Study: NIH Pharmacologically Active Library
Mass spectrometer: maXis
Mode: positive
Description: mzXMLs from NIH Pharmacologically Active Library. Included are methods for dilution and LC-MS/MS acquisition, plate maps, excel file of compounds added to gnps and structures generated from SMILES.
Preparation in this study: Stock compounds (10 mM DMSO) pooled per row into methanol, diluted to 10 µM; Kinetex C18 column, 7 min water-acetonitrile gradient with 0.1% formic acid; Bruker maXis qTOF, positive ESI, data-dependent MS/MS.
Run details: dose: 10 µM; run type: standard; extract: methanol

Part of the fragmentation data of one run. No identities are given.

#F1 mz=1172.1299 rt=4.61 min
128.869 (6.2)
166.977 (6.8)
249.090 (7.2)
250.171 (11.9)
251.126 (100.0)
252.129 (26.3)
253.124 (7.4)
270.119 (5.7)
342.343 (6.2)
485.863 (6.2)
491.314 (5.7)
597.746 (5.7)
621.698 (6.6)
637.428 (5.9)
714.222 (9.3)
860.810 (8.1)
913.932 (6.6)
943.996 (23.1)
944.166 (7.4)
944.971 (10.5)
945.068 (7.1)
1099.289 (6.0)

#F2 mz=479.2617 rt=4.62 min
89.885 (7.5)
132.044 (8.0)
140.067 (6.4)
192.872 (6.0)
200.126 (7.6)
202.172 (8.8)
210.131 (6.0)
222.227 (6.4)
223.144 (7.5)
226.148 (6.3)
238.211 (6.4)
249.785 (6.6)
250.178 (100.0)
251.132 (38.3)
251.179 (19.6)
252.098 (7.0)
252.129 (13.3)
252.187 (10.7)
266.158 (10.8)
271.010 (6.3)
279.083 (5.8)
301.888 (9.1)

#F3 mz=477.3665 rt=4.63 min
107.084 (6.5)
110.093 (5.9)
121.108 (7.3)
169.880 (5.8)
181.079 (7.6)
190.132 (6.4)
239.208 (5.6)
243.049 (6.2)
247.181 (5.6)
249.153 (6.5)
250.027 (7.1)
250.176 (100.0)
250.226 (6.5)
251.131 (12.6)
251.185 (12.8)
252.162 (5.2)
253.137 (7.1)
253.175 (5.5)
302.130 (5.3)
323.225 (5.9)
341.162 (6.1)
386.021 (5.3)

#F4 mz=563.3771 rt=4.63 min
107.961 (7.7)
141.100 (9.7)
172.208 (10.6)
173.063 (8.1)
230.941 (8.9)
247.820 (7.3)
250.185 (7.7)
267.815 (6.6)
273.153 (7.5)
279.136 (7.2)
307.998 (7.3)
313.203 (7.0)
318.161 (8.5)
323.229 (8.1)
338.908 (10.6)
499.990 (8.7)
500.760 (8.3)
503.842 (9.1)
538.131 (9.7)
549.633 (6.6)
559.989 (8.1)
563.374 (100.0)

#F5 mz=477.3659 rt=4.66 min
55.059 (9.4)
151.912 (8.8)
152.153 (10.8)
171.052 (13.7)
175.111 (14.8)
178.116 (11.7)
193.102 (15.7)
202.068 (14.0)
202.104 (10.5)
225.144 (14.0)
250.176 (100.0)
251.139 (10.8)
251.184 (10.0)
252.186 (14.2)
255.110 (8.0)
268.144 (14.0)
350.880 (13.1)
359.250 (10.0)
361.025 (10.0)
373.305 (10.8)
475.296 (8.5)
475.335 (10.3)

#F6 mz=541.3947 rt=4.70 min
117.092 (96.2)
118.096 (71.7)
150.960 (67.9)
150.979 (71.7)
193.132 (77.3)
200.067 (96.2)
242.922 (98.1)
249.012 (94.3)
264.788 (88.7)
319.913 (69.8)
321.224 (84.9)
321.899 (92.4)
324.213 (83.0)
330.989 (69.8)
368.414 (77.3)
368.976 (71.7)
386.476 (100.0)
424.473 (77.3)
442.937 (71.7)
455.274 (83.0)
486.267 (75.5)
507.493 (84.9)

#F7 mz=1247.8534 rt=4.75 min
133.982 (36.7)
257.120 (25.4)
267.880 (27.7)
332.697 (24.9)
343.821 (21.5)
410.395 (26.0)
431.282 (100.0)
432.257 (26.0)
432.283 (29.4)
448.795 (23.7)
593.607 (23.2)
752.510 (24.9)
811.323 (22.0)
828.081 (23.2)
832.135 (27.7)
839.574 (36.2)
841.561 (49.1)
914.497 (28.8)
948.095 (23.2)
990.451 (31.1)
1023.437 (24.3)
1027.458 (32.8)

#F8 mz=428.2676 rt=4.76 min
55.917 (67.1)
101.062 (60.3)
123.118 (79.4)
158.167 (65.8)
160.131 (61.6)
177.174 (65.8)
184.115 (68.5)
193.943 (75.3)
197.127 (60.3)
199.153 (61.6)
201.110 (63.0)
203.119 (69.9)
239.179 (100.0)
240.181 (79.4)
245.160 (75.3)
254.195 (69.9)
299.100 (63.0)
309.162 (71.2)
355.265 (95.9)
356.261 (68.5)
391.207 (67.1)
413.270 (61.6)

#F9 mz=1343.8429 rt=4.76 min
132.995 (46.4)
133.982 (38.1)
295.223 (34.0)
329.239 (43.3)
349.278 (37.1)
382.233 (40.2)
431.273 (100.0)
432.299 (37.1)
563.276 (40.2)
712.329 (38.1)
782.306 (39.2)
840.587 (46.4)
849.448 (53.6)
850.063 (54.6)
877.484 (37.1)
884.461 (42.3)
902.535 (40.2)
945.021 (62.9)
1052.231 (37.1)
1069.006 (42.3)
1243.417 (47.4)
1292.837 (42.3)

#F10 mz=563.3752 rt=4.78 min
183.074 (33.5)
235.980 (17.0)
283.121 (17.6)
287.022 (18.1)
293.915 (19.8)
294.837 (17.6)
299.344 (21.4)
307.130 (17.0)
321.039 (20.3)
326.831 (17.0)
362.157 (20.9)
376.376 (21.4)
377.872 (24.2)
389.151 (21.4)
413.490 (23.1)
427.031 (18.1)
439.772 (17.6)
451.253 (24.7)
470.807 (20.9)
544.178 (18.1)
561.352 (30.8)
563.373 (100.0)

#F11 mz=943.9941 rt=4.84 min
107.963 (93.9)
135.023 (67.3)
143.954 (93.9)
145.052 (79.6)
197.080 (69.4)
291.195 (79.6)
306.156 (67.3)
366.945 (87.7)
369.003 (87.7)
399.021 (87.7)
422.221 (75.5)
426.789 (87.7)
441.924 (93.9)
451.968 (89.8)
471.814 (77.5)
479.309 (100.0)
578.608 (89.8)
607.262 (95.9)
628.895 (93.9)
636.273 (79.6)
674.746 (81.6)
737.703 (73.5)

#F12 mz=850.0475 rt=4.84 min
129.110 (15.8)
175.997 (16.8)
199.049 (20.9)
228.185 (16.4)
234.957 (14.4)
257.123 (15.4)
327.987 (17.5)
407.859 (16.4)
411.950 (18.2)
432.941 (16.1)
543.946 (26.0)
640.185 (15.8)
675.952 (15.8)
675.999 (29.4)
676.184 (16.1)
676.975 (15.8)
676.995 (17.8)
703.153 (14.7)
757.172 (17.5)
808.000 (100.0)
808.955 (21.9)
809.004 (30.8)
